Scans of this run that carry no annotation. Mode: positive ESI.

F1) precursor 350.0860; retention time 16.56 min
            m/z  intensidad [%]
-------------------------------
        80.9459              26
       170.0734              31
       193.8767              24
       194.8719              47
       210.0118              26
       212.2013              39
       220.8879              28
       221.8566              68
       222.8777              42
       225.8638             100
       227.8388              56
       235.9248              44
       246.8552              51
       250.9119              27
       268.0688              56
       283.1873              25
       307.2912              35
       334.8498              51

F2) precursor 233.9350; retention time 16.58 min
            m/z  intensidad [%]
-------------------------------
        77.0449              10
       120.0790               7
       122.9705               8
       124.0830              13
       124.0892              64
       130.9893               7
       134.8935              68
       145.0738               7
       148.0850              12
       150.0961              10
       151.8977              16
       151.9064              28
       152.9051             100
       153.0254               8
       175.9235              52
       176.1380              14
       176.1466              17
       193.9367               8

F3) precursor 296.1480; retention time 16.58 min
            m/z  intensidad [%]
-------------------------------
       134.8901               9
       168.8739               6
       170.9333               9
       175.9174               9
       175.9261               8
       194.8933               7
       195.1198              12
       200.8891               6
       211.1119             100
       211.1278              37
       212.1165              20
       214.8961              16
       214.9096              12
       215.9017               9
       227.1093               6
       235.1213               6
       237.9519              11
       254.8915               9

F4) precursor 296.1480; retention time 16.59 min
            m/z  intensidad [%]
-------------------------------
       134.8930               9
       143.0965               8
       175.9226              18
       175.9313              16
       193.8915               7
       193.9384               4
       195.1182               9
       211.1145             100
       212.1162               6
       213.8701               4
       214.8611              14
       214.8985              14
       215.9023               9
       216.8797               7
       225.9344               4
       254.8719               5
       255.8926              12
       281.1631               4

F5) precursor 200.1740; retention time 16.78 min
            m/z  intensidad [%]
-------------------------------
        55.9341              10
        71.9302              40
        72.9339              14
        72.9389              32
        76.9368               6
        85.9412               8
        89.9377              23
        89.9436              33
        96.9619             100
        96.9711              13
       113.9675               8
       116.9174               9
       116.9274              16
       117.9330              35
       117.9412              33
       122.9466               6
       122.9567              13
       159.0712               6

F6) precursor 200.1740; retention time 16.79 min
            m/z  intensidad [%]
-------------------------------
        55.9352              11
        55.9400               5
        71.9286               9
        72.9381              59
        76.9359               6
        89.9409              39
        95.9357               7
        96.9452              17
        96.9618              50
       112.9538              11
       113.9616              17
       113.9703              27
       116.9300              32
       117.9346             100
       122.9469              19
       128.0648              18
       140.9469               5
       140.9568              28

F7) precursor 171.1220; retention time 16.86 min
            m/z  intensidad [%]
-------------------------------
        55.9368               8
        60.9841               4
        71.9240              13
        71.9302              38
        71.9366               9
        72.9350              15
        72.9397              20
        88.0152               6
        88.9572               4
        88.9816              11
        88.9882               7
        89.9421             100
       112.9541              19
       112.9595               7
       156.0911               6

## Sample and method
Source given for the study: cover crops
Preparation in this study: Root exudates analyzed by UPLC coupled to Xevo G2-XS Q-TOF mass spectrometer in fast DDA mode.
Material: root exudate
Project: CoverCrop RootExudates LCMS/MS DDA
Repository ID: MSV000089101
